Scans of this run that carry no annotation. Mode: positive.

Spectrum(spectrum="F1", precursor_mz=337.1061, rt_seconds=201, mass=[131.047, 137.049, 156.081, 168.980, 169.016, 186.072, 208.003, 247.027, 259.106, 277.050, 294.979, 299.204, 317.158, 321.288, 328.129, 332.226, 335.227, 337.107], i=[71, 91, 74, 71, 84, 108, 84, 95, 105, 71, 108, 95, 81, 74, 149, 149, 91, 999])

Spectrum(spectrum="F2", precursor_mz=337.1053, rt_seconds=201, mass=[130.995, 184.074, 209.078, 219.021, 235.956, 244.969, 267.104, 288.999, 290.895, 299.011, 299.196, 317.205, 319.059, 320.189, 327.115, 335.118, 335.178, 337.105], i=[88, 75, 107, 72, 126, 88, 79, 82, 79, 82, 101, 91, 72, 85, 75, 160, 79, 999])

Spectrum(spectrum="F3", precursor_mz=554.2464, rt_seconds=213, mass=[187.117, 401.137, 499.227, 500.210, 501.213, 506.228, 516.214, 518.147, 518.228, 519.226, 520.230, 524.241, 528.244, 536.237, 537.239, 538.242, 547.752, 554.247], i=[9, 10, 10, 52, 16, 10, 10, 11, 148, 48, 18, 25, 11, 227, 90, 26, 9, 999])

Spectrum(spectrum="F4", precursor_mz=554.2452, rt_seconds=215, mass=[86.093, 88.038, 133.054, 255.093, 448.294, 470.166, 500.214, 501.219, 506.224, 518.226, 519.226, 520.234, 521.290, 524.238, 529.483, 536.236, 537.241, 554.247], i=[29, 30, 23, 22, 30, 26, 93, 30, 22, 109, 85, 30, 25, 43, 25, 228, 118, 999])

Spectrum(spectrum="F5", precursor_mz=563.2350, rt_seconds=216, mass=[126.025, 141.105, 170.075, 185.066, 319.124, 427.189, 427.273, 504.332, 521.300, 525.774, 527.704, 534.194, 536.219, 542.230, 549.588, 560.261, 560.473, 561.271], i=[224, 102, 93, 105, 111, 102, 105, 105, 99, 134, 93, 143, 111, 137, 122, 999, 105, 341])

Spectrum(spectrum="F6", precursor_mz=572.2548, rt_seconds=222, mass=[126.023, 241.161, 258.127, 299.208, 320.143, 337.272, 478.266, 516.184, 525.344, 534.193, 536.202, 552.197, 552.233, 553.249, 554.196, 554.248, 570.235, 570.337], i=[133, 129, 133, 150, 133, 158, 150, 137, 137, 400, 187, 508, 337, 133, 133, 241, 999, 229])

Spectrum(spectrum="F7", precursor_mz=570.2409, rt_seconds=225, mass=[163.972, 173.099, 181.977, 199.985, 300.112, 357.238, 492.216, 517.215, 524.234, 526.510, 532.165, 534.208, 536.271, 552.224, 553.228, 554.274, 555.280, 570.241], i=[44, 31, 91, 36, 32, 33, 31, 31, 38, 83, 35, 53, 31, 65, 39, 51, 31, 999])

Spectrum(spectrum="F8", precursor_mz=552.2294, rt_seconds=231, mass=[110.066, 157.084, 185.959, 222.978, 242.061, 372.103, 407.067, 427.143, 455.111, 459.018, 498.180, 525.237, 526.974, 534.223, 535.242, 535.462, 536.219, 552.231], i=[33, 27, 27, 44, 26, 33, 29, 26, 62, 26, 29, 26, 32, 166, 29, 28, 45, 999])

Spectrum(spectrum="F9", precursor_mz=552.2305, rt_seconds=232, mass=[234.111, 255.997, 261.153, 290.281, 351.689, 371.237, 434.153, 462.251, 479.001, 511.172, 526.485, 526.999, 527.502, 534.233, 535.218, 550.181, 550.459, 552.233], i=[51, 46, 47, 85, 46, 61, 49, 56, 46, 54, 56, 133, 51, 87, 70, 80, 57, 999])

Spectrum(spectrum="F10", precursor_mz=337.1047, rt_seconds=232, mass=[106.070, 115.040, 151.040, 174.996, 206.934, 267.074, 277.198, 279.983, 288.920, 313.950, 316.991, 318.138, 318.209, 319.288, 320.287, 321.236, 335.204, 337.109], i=[105, 79, 82, 120, 97, 97, 101, 131, 105, 94, 86, 75, 75, 127, 165, 82, 86, 999])

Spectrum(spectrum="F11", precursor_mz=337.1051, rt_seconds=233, mass=[100.113, 162.136, 191.035, 192.136, 192.998, 201.135, 210.166, 247.076, 251.113, 261.131, 264.987, 269.109, 271.216, 277.966, 280.902, 299.189, 335.087, 337.105], i=[86, 93, 101, 93, 75, 86, 104, 83, 79, 155, 86, 90, 75, 86, 108, 104, 90, 999])

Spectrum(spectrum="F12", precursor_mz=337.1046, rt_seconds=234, mass=[86.060, 108.069, 169.016, 186.922, 187.027, 190.165, 192.211, 206.080, 213.987, 223.147, 229.007, 250.069, 257.008, 274.912, 299.182, 335.133, 335.199, 337.107], i=[122, 76, 106, 76, 91, 122, 91, 76, 103, 87, 76, 87, 137, 80, 76, 99, 76, 999])

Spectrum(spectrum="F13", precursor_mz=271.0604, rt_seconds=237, mass=[98.987, 146.099, 160.052, 169.068, 185.030, 187.074, 198.075, 204.997, 213.054, 215.074, 216.081, 225.029, 232.152, 243.064, 251.122, 254.044, 267.113, 271.062], i=[26, 65, 35, 29, 27, 28, 29, 25, 50, 114, 31, 43, 36, 52, 33, 34, 34, 999])

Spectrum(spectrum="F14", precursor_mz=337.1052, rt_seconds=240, mass=[110.974, 117.093, 126.019, 148.072, 175.142, 184.052, 187.146, 218.189, 251.163, 257.205, 264.752, 287.153, 291.019, 299.032, 299.168, 299.192, 313.098, 337.102], i=[114, 81, 88, 117, 127, 94, 101, 88, 111, 107, 143, 88, 91, 91, 104, 111, 85, 999])

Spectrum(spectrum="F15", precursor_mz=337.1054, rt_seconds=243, mass=[87.048, 119.085, 126.024, 167.067, 175.143, 189.165, 242.899, 264.022, 272.051, 279.102, 290.223, 299.203, 300.199, 317.202, 317.260, 335.082, 335.217, 337.107], i=[76, 97, 113, 62, 129, 97, 58, 55, 60, 76, 55, 210, 55, 55, 58, 64, 124, 999])

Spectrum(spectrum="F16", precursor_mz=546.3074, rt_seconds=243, mass=[138.030, 156.032, 199.145, 209.137, 213.164, 227.178, 238.075, 319.239, 337.252, 338.255, 492.279, 493.287, 510.292, 511.288, 526.500, 527.017, 528.303, 546.308], i=[124, 785, 174, 126, 176, 140, 212, 264, 639, 239, 999, 182, 609, 147, 195, 153, 411, 379])

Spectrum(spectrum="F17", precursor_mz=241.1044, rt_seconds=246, mass=[96.087, 135.117, 151.094, 193.026, 194.009, 194.041, 205.125, 216.982, 227.145, 228.106, 229.983, 231.066, 235.081, 241.104], i=[58, 67, 40, 113, 169, 95, 61, 92, 67, 95, 89, 77, 80, 999])

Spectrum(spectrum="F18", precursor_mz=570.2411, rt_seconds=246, mass=[178.020, 413.270, 435.077, 451.315, 456.298, 516.201, 517.201, 518.285, 526.506, 532.225, 534.226, 536.213, 538.300, 549.269, 550.774, 552.233, 568.189, 570.243], i=[46, 59, 52, 50, 102, 110, 77, 53, 241, 60, 60, 49, 44, 46, 52, 148, 54, 999])

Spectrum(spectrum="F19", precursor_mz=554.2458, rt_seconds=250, mass=[222.979, 264.025, 284.043, 446.156, 482.199, 498.202, 500.215, 501.221, 502.212, 518.226, 519.228, 520.227, 522.214, 536.101, 536.238, 537.240, 538.239, 554.247], i=[12, 8, 11, 9, 8, 8, 138, 42, 12, 87, 46, 8, 6, 6, 139, 47, 14, 999])

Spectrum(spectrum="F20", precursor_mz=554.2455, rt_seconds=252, mass=[124.907, 264.026, 396.119, 446.162, 482.203, 484.193, 500.213, 501.218, 502.214, 518.170, 518.226, 519.228, 520.227, 536.239, 537.234, 538.275, 539.273, 554.246], i=[5, 8, 6, 9, 7, 8, 90, 22, 11, 5, 98, 24, 10, 117, 54, 15, 7, 999])

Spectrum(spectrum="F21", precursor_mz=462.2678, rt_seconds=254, mass=[126.023, 137.062, 139.131, 141.092, 145.029, 148.053, 157.100, 161.126, 199.148, 227.172, 272.096, 295.246, 302.184, 337.250, 376.913, 424.675, 446.285, 462.274], i=[222, 122, 111, 111, 107, 125, 204, 100, 251, 100, 107, 118, 143, 440, 118, 129, 111, 999])

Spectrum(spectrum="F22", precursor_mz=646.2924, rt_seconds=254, mass=[500.211, 501.221, 518.220, 519.225, 536.230, 554.246, 555.176, 555.248, 556.245, 557.259, 564.258, 572.257, 643.052], i=[71, 37, 44, 24, 77, 999, 29, 331, 106, 27, 25, 113, 21])

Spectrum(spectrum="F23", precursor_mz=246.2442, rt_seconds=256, mass=[104.999, 118.067, 162.984, 163.030, 189.074, 202.996, 206.952, 229.143, 246.242], i=[111, 100, 84, 77, 46, 100, 111, 65, 999])

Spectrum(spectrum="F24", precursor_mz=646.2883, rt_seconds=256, mass=[120.080, 145.062, 187.145, 311.955, 325.105, 383.229, 411.122, 500.207, 518.225, 527.035, 536.238, 554.248, 555.247, 556.255, 572.255, 573.253, 604.174, 646.292], i=[42, 38, 72, 54, 35, 32, 37, 77, 44, 32, 67, 999, 299, 104, 179, 65, 36, 100])

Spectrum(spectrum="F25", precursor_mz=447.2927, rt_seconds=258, mass=[146.857, 156.073, 164.988, 216.914, 249.049, 254.743, 262.169, 281.075, 287.057, 316.112, 322.922, 350.211, 369.006, 384.965, 386.188, 415.185, 444.363, 447.290], i=[80, 53, 53, 49, 57, 53, 55, 65, 57, 63, 53, 51, 55, 53, 57, 68, 59, 999])

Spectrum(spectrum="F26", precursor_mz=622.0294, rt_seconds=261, mass=[179.048, 203.989, 204.970, 224.150, 289.942, 309.089, 331.955, 351.964, 393.966, 413.970, 455.989, 466.999, 476.002, 515.951, 540.004, 558.023, 620.333, 622.029], i=[21, 20, 20, 21, 20, 22, 101, 24, 27, 30, 49, 21, 24, 24, 94, 46, 22, 999])

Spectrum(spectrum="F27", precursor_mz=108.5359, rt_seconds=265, mass=[87.004, 97.514, 98.513, 99.012, 100.294], i=[260, 100, 999, 100, 50])

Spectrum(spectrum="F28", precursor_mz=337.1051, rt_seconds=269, mass=[79.052, 82.065, 165.129, 169.104, 203.034, 210.098, 228.085, 240.055, 273.183, 294.219, 299.997, 301.210, 318.265, 325.272, 335.046, 335.107, 335.232, 337.106], i=[81, 62, 81, 78, 85, 78, 72, 81, 91, 65, 107, 78, 72, 104, 72, 59, 179, 999])

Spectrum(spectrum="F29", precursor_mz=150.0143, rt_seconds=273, mass=[85.047, 110.072, 118.983, 132.000, 136.997, 140.039, 142.953, 150.016], i=[106, 82, 106, 98, 184, 126, 86, 999])

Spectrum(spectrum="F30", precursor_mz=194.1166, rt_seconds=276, mass=[110.974, 118.999, 135.021, 135.043, 152.944, 158.014, 158.096, 179.087, 183.098, 192.014, 194.117], i=[71, 80, 97, 88, 80, 113, 139, 130, 134, 97, 999])

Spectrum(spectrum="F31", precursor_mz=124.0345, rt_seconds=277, mass=[79.035, 80.050, 84.959, 114.961], i=[805, 722, 694, 999])

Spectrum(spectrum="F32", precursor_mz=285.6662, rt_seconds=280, mass=[93.031, 161.054, 171.084, 206.119, 215.115, 217.079, 224.125, 224.245, 233.136, 234.907, 242.139, 251.141, 260.146, 263.149, 269.151, 272.157, 273.163, 274.161], i=[281, 189, 242, 247, 393, 209, 694, 189, 674, 170, 228, 475, 999, 417, 427, 402, 175, 199])

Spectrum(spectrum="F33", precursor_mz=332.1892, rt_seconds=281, mass=[87.085, 97.011, 134.099, 136.117, 149.061, 154.124, 181.960, 186.932, 189.045, 212.106, 230.121, 284.079, 285.997, 300.165, 304.931, 308.900, 315.167, 332.191], i=[44, 44, 53, 44, 120, 126, 61, 44, 53, 67, 118, 79, 48, 47, 45, 59, 75, 999])

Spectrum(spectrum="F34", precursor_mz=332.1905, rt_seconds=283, mass=[83.047, 86.004, 107.074, 132.015, 135.004, 149.063, 154.122, 184.116, 191.948, 211.080, 212.108, 230.118, 246.999, 268.002, 292.223, 295.096, 297.020, 332.190], i=[117, 112, 108, 234, 117, 283, 130, 239, 130, 130, 144, 185, 135, 158, 135, 117, 140, 999])

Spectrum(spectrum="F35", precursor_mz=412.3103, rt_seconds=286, mass=[83.051, 171.113, 199.152, 206.126, 213.126, 239.176, 247.188, 267.140, 281.230, 323.238, 341.178, 341.248, 342.249, 359.261, 360.253, 364.104, 373.155, 410.228], i=[185, 141, 154, 154, 154, 185, 167, 136, 462, 180, 136, 999, 431, 616, 246, 202, 136, 150])

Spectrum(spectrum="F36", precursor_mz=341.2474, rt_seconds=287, mass=[149.018, 149.095, 161.138, 163.081, 197.127, 212.006, 213.125, 230.988, 231.139, 237.058, 239.182, 291.147, 302.089, 323.233, 339.114, 339.308, 339.698, 341.252], i=[79, 66, 84, 76, 111, 66, 108, 76, 61, 82, 66, 92, 97, 66, 69, 82, 76, 999])

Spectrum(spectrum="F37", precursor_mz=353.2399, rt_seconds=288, mass=[145.102, 184.125, 184.992, 195.099, 197.145, 209.134, 219.118, 225.113, 227.141, 235.149, 237.026, 245.158, 277.177, 285.183, 324.838, 335.234, 336.246, 351.217], i=[676, 690, 529, 485, 485, 999, 470, 426, 602, 764, 500, 573, 529, 734, 470, 441, 485, 543])

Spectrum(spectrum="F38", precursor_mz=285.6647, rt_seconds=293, mass=[115.006, 132.889, 156.048, 170.080, 170.959, 183.092, 200.104, 210.114, 215.123, 224.080, 224.124, 229.136, 233.130, 251.092, 260.163, 262.166, 263.148, 272.156], i=[161, 148, 143, 211, 152, 179, 143, 170, 412, 152, 999, 166, 327, 233, 278, 148, 188, 385])

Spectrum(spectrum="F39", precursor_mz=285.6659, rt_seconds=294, mass=[86.067, 179.092, 191.111, 199.102, 203.101, 215.118, 221.095, 224.125, 233.128, 234.133, 245.141, 248.172, 254.148, 260.141, 263.154, 269.200, 272.156, 274.158], i=[137, 137, 183, 147, 183, 557, 137, 568, 629, 137, 320, 144, 212, 176, 327, 183, 999, 370])

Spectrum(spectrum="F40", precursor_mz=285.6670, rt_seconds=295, mass=[116.058, 150.066, 190.092, 191.100, 197.135, 209.119, 215.119, 220.122, 224.125, 226.121, 233.125, 241.026, 242.141, 244.129, 252.192, 263.151, 266.267, 272.159], i=[199, 224, 192, 218, 327, 301, 999, 288, 833, 192, 442, 269, 205, 256, 211, 698, 211, 525])

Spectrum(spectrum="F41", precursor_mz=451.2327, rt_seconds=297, mass=[199.002, 201.127, 236.166, 258.960, 270.944, 279.002, 331.130, 341.097, 363.157, 367.124, 388.178, 395.106, 404.942, 413.301, 430.306, 449.377, 449.420, 451.231], i=[106, 156, 99, 110, 122, 91, 110, 95, 114, 106, 95, 106, 140, 148, 148, 122, 160, 999])

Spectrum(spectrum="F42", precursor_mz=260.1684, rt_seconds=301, mass=[87.026, 95.085, 121.101, 149.016, 155.083, 156.176, 167.023, 184.986, 187.091, 202.998, 223.046, 243.148, 243.196, 246.861, 257.251, 260.167], i=[124, 55, 149, 90, 68, 162, 145, 239, 128, 111, 175, 162, 145, 81, 94, 999])

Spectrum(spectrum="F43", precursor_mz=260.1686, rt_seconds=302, mass=[83.021, 109.117, 111.082, 129.023, 131.003, 147.933, 156.176, 157.177, 170.071, 171.126, 184.991, 197.139, 200.024, 203.001, 235.827, 243.119, 245.013, 260.169], i=[71, 92, 65, 77, 261, 123, 320, 92, 68, 65, 77, 65, 86, 129, 61, 68, 114, 999])

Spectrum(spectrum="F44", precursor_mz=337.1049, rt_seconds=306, mass=[83.084, 122.064, 155.082, 170.032, 209.119, 214.996, 262.134, 263.114, 267.115, 290.887, 291.030, 291.957, 296.968, 299.167, 300.081, 319.225, 335.173, 337.104], i=[111, 92, 74, 100, 85, 92, 96, 107, 85, 81, 96, 74, 140, 88, 85, 162, 85, 999])

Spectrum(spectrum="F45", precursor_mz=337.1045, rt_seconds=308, mass=[105.069, 120.076, 123.075, 135.086, 155.077, 175.151, 190.955, 249.958, 258.980, 264.909, 271.125, 280.995, 295.087, 296.031, 299.202, 313.213, 327.094, 337.109], i=[108, 90, 95, 129, 108, 103, 103, 146, 138, 86, 90, 125, 112, 121, 99, 121, 95, 999])

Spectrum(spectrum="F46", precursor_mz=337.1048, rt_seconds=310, mass=[143.000, 149.122, 155.044, 159.033, 180.956, 181.017, 187.151, 237.125, 289.273, 290.090, 300.028, 306.035, 319.166, 325.000, 335.012, 335.193, 335.218, 337.109], i=[136, 187, 111, 121, 126, 151, 126, 126, 126, 116, 131, 116, 121, 111, 166, 106, 222, 999])

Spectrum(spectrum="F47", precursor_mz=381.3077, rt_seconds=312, mass=[99.985, 123.120, 163.077, 206.118, 225.955, 257.195, 264.080, 292.248, 303.029, 311.072, 320.793, 326.143, 346.048, 350.310, 363.305, 364.306, 379.258, 381.311], i=[122, 146, 122, 155, 151, 179, 141, 155, 122, 141, 122, 132, 174, 132, 382, 212, 151, 999])

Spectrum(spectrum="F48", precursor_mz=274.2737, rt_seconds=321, mass=[109.063, 115.962, 133.103, 178.921, 205.015, 227.018, 228.966, 238.110, 241.981, 244.933], i=[549, 574, 549, 824, 624, 724, 450, 999, 799, 799])

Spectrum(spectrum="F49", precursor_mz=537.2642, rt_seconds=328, mass=[184.073, 187.149, 203.181, 279.037, 310.053, 335.034, 412.976, 425.100, 431.230, 481.092, 483.087, 500.250, 500.742, 507.500, 518.325, 519.332, 535.315, 537.265], i=[170, 83, 120, 155, 80, 83, 93, 143, 85, 270, 90, 999, 290, 210, 451, 145, 140, 80])

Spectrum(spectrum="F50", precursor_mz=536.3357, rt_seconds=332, mass=[167.030, 170.061, 171.010, 184.074, 227.058, 228.916, 253.165, 258.097, 283.116, 329.195, 332.974, 341.935, 444.690, 510.210, 518.327, 519.325, 533.207, 534.326], i=[101, 98, 180, 999, 118, 104, 91, 111, 91, 108, 101, 153, 121, 131, 643, 225, 108, 375])

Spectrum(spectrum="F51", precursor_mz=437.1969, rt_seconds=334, mass=[116.012, 124.989, 190.961, 203.025, 210.904, 218.981, 233.989, 247.167, 271.993, 296.032, 296.955, 326.144, 339.176, 353.210, 372.924, 373.280, 435.235, 437.195], i=[43, 51, 45, 51, 48, 48, 59, 51, 46, 48, 45, 56, 49, 48, 45, 49, 134, 999])

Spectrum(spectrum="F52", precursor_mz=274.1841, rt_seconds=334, mass=[122.109, 129.995, 130.147, 131.002, 159.120, 167.019, 170.189, 171.034, 197.021, 212.990, 228.180, 229.181, 235.056, 257.158, 258.138, 258.167, 274.185], i=[67, 53, 37, 67, 127, 60, 104, 74, 63, 107, 207, 104, 114, 358, 47, 70, 999])

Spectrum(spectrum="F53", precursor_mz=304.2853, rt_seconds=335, mass=[107.071, 111.081, 119.083, 122.079, 149.026, 151.077, 158.017, 165.144, 169.018, 191.110, 201.128, 202.107, 207.175, 228.988, 255.997, 256.268, 272.871, 304.287], i=[89, 86, 83, 80, 102, 64, 93, 96, 61, 77, 99, 83, 61, 61, 150, 239, 73, 999])

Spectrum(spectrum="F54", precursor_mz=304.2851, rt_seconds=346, mass=[86.106, 99.118, 110.076, 135.047, 164.151, 165.987, 193.009, 216.008, 228.994, 231.143, 244.102, 245.074, 270.153, 273.099, 292.877, 301.036, 302.176, 304.288], i=[88, 106, 102, 80, 88, 95, 77, 124, 88, 95, 84, 84, 113, 95, 95, 95, 194, 999])

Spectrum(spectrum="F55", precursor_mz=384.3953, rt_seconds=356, mass=[105.069, 123.034, 130.124, 145.049, 175.017, 216.133, 257.013, 294.994, 310.313, 311.320, 323.148, 328.941, 331.126, 331.219, 341.015, 367.376, 382.267, 384.396], i=[67, 41, 47, 60, 41, 50, 40, 89, 126, 106, 53, 50, 59, 54, 40, 84, 67, 999])

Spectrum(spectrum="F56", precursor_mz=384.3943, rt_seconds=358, mass=[117.071, 135.118, 154.941, 175.017, 181.038, 187.206, 193.033, 212.900, 215.047, 275.076, 296.295, 310.307, 319.031, 331.128, 351.045, 367.374, 382.265, 384.396], i=[59, 39, 42, 187, 40, 43, 52, 40, 39, 52, 91, 90, 42, 154, 42, 95, 91, 999])

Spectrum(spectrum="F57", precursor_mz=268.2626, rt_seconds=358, mass=[97.099, 100.077, 109.099, 130.999, 169.052, 175.076, 178.056, 195.018, 198.959, 199.066, 199.906, 210.108, 211.934, 224.936, 228.977, 242.986, 244.141, 268.264], i=[73, 73, 56, 126, 67, 87, 70, 79, 79, 76, 51, 67, 56, 65, 65, 67, 79, 999])

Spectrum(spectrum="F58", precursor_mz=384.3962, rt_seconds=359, mass=[175.014, 193.025, 239.240, 263.148, 286.022, 292.198, 295.886, 296.297, 310.315, 312.184, 314.129, 331.132, 344.122, 367.203, 367.373, 369.159, 382.249, 384.398], i=[248, 52, 58, 54, 62, 75, 79, 65, 164, 81, 54, 464, 69, 69, 85, 71, 73, 999])

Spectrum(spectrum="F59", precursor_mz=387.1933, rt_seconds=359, mass=[119.085, 167.148, 175.016, 180.136, 181.015, 253.127, 275.070, 288.988, 296.967, 303.157, 317.164, 331.128, 342.227, 345.963, 385.246, 385.320, 385.400, 387.192], i=[131, 142, 920, 112, 138, 105, 176, 120, 120, 109, 123, 576, 109, 116, 221, 146, 688, 999])

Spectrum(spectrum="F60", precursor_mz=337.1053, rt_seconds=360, mass=[171.117, 187.039, 187.109, 188.958, 200.945, 203.107, 214.968, 237.122, 244.986, 257.000, 272.875, 284.865, 285.139, 304.063, 305.676, 318.033, 335.220, 337.102], i=[136, 164, 114, 118, 118, 132, 132, 177, 114, 132, 141, 136, 191, 118, 118, 223, 999, 726])

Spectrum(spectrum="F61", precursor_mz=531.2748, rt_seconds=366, mass=[111.044, 118.087, 119.085, 120.089, 133.065, 135.080, 263.128, 264.131, 307.117, 397.201, 411.179, 531.275], i=[23, 21, 999, 81, 142, 41, 137, 26, 32, 72, 31, 279])

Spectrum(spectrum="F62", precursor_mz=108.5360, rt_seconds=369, mass=[77.998, 96.009, 98.417, 98.511], i=[137, 99, 47, 999])

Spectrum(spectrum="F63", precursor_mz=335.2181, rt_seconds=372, mass=[85.102, 97.100, 133.102, 156.889, 156.974, 167.102, 168.907, 175.145, 177.132, 231.138, 271.150, 284.208, 288.126, 299.679, 310.962, 317.205, 333.168, 335.220], i=[114, 75, 58, 92, 58, 80, 53, 61, 53, 75, 78, 63, 95, 83, 80, 68, 66, 999])

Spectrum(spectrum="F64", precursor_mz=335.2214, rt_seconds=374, mass=[107.071, 135.080, 140.141, 149.095, 152.990, 160.104, 199.008, 202.897, 220.106, 242.016, 261.035, 265.049, 265.134, 295.117, 300.076, 315.179, 333.207, 335.220], i=[100, 100, 104, 97, 115, 100, 152, 130, 104, 123, 97, 100, 145, 97, 97, 100, 215, 999])

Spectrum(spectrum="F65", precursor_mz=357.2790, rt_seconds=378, mass=[91.054, 96.016, 133.065, 134.070, 161.140, 173.089, 177.164, 195.133, 215.173, 221.160, 224.023, 243.171, 252.068, 270.100, 304.133, 312.130, 317.167, 357.283], i=[131, 126, 144, 122, 166, 148, 222, 214, 201, 284, 144, 166, 153, 135, 126, 183, 122, 999])

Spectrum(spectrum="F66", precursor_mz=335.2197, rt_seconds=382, mass=[125.131, 131.003, 159.030, 175.149, 219.136, 227.049, 275.180, 281.071, 283.981, 295.064, 313.666, 315.184, 317.151, 319.244, 328.097, 333.052, 333.214, 335.222], i=[61, 54, 60, 48, 60, 73, 41, 69, 58, 47, 39, 48, 65, 80, 56, 39, 106, 999])

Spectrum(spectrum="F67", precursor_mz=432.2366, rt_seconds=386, mass=[119.085, 120.090, 135.078, 136.088, 140.145, 172.952, 219.996, 224.100, 228.979, 259.166, 274.989, 279.164, 281.137, 284.239, 303.118, 369.205, 415.213, 426.653], i=[999, 109, 235, 106, 85, 97, 109, 87, 127, 87, 85, 103, 247, 112, 130, 109, 365, 109])

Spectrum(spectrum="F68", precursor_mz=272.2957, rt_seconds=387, mass=[109.101, 142.045, 149.016, 159.050, 164.968, 167.021, 174.896, 176.972, 181.104, 201.038, 227.174, 228.935, 235.206, 261.157, 266.041, 272.296], i=[30, 68, 76, 61, 48, 48, 30, 46, 56, 68, 46, 56, 94, 68, 107, 999])

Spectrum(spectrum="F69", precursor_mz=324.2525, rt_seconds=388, mass=[111.040, 136.928, 153.005, 169.015, 184.074, 213.021, 216.051, 222.822, 232.237, 240.249, 247.253, 252.182, 263.180, 277.211, 305.179, 309.096, 316.947, 324.253], i=[92, 62, 74, 68, 68, 59, 109, 71, 74, 118, 59, 65, 71, 71, 98, 74, 71, 999])

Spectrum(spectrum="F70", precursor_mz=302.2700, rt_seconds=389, mass=[83.081, 85.944, 88.076, 106.085, 107.091, 135.087, 177.090, 184.868, 192.952, 225.195, 241.190, 241.212, 258.974, 281.018, 282.277, 284.268, 294.935, 302.267], i=[89, 101, 101, 105, 190, 93, 105, 101, 93, 93, 112, 205, 97, 89, 186, 209, 101, 999])

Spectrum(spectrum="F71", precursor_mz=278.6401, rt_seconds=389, mass=[86.093, 104.100, 108.091, 112.990, 115.985, 141.013, 150.016, 151.050, 154.943, 167.049, 170.997, 172.949, 175.038, 184.073, 192.108, 241.111, 246.132, 254.947], i=[289, 666, 377, 455, 411, 300, 300, 422, 855, 366, 366, 400, 322, 999, 355, 366, 333, 322])

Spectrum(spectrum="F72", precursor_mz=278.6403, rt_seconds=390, mass=[81.071, 91.054, 104.109, 112.117, 136.928, 139.015, 147.111, 158.038, 166.064, 178.022, 180.051, 184.074, 198.968, 210.964, 223.088, 228.986, 239.085, 251.086], i=[260, 244, 354, 212, 307, 212, 212, 220, 330, 236, 260, 999, 291, 228, 220, 637, 228, 212])

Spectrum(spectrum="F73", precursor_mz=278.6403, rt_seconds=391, mass=[81.071, 118.919, 128.065, 132.006, 136.908, 139.933, 151.095, 172.951, 177.052, 184.072, 197.997, 221.000, 230.958, 233.075, 237.971, 240.102, 256.029, 258.038], i=[383, 438, 397, 493, 370, 383, 438, 383, 383, 931, 383, 383, 370, 479, 424, 999, 479, 424])

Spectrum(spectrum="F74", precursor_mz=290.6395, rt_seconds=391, mass=[86.097, 91.032, 104.108, 105.069, 131.007, 136.926, 158.038, 163.015, 167.042, 174.957, 180.953, 184.074, 198.965, 204.959, 211.065, 257.124, 258.940, 270.871], i=[523, 415, 953, 538, 507, 507, 830, 461, 415, 538, 999, 431, 922, 476, 569, 722, 431, 538])

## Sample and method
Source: Mus musculus
MS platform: maXis
Sample: treatment: poly I:C, no Streptococcus; material: small intestine
Data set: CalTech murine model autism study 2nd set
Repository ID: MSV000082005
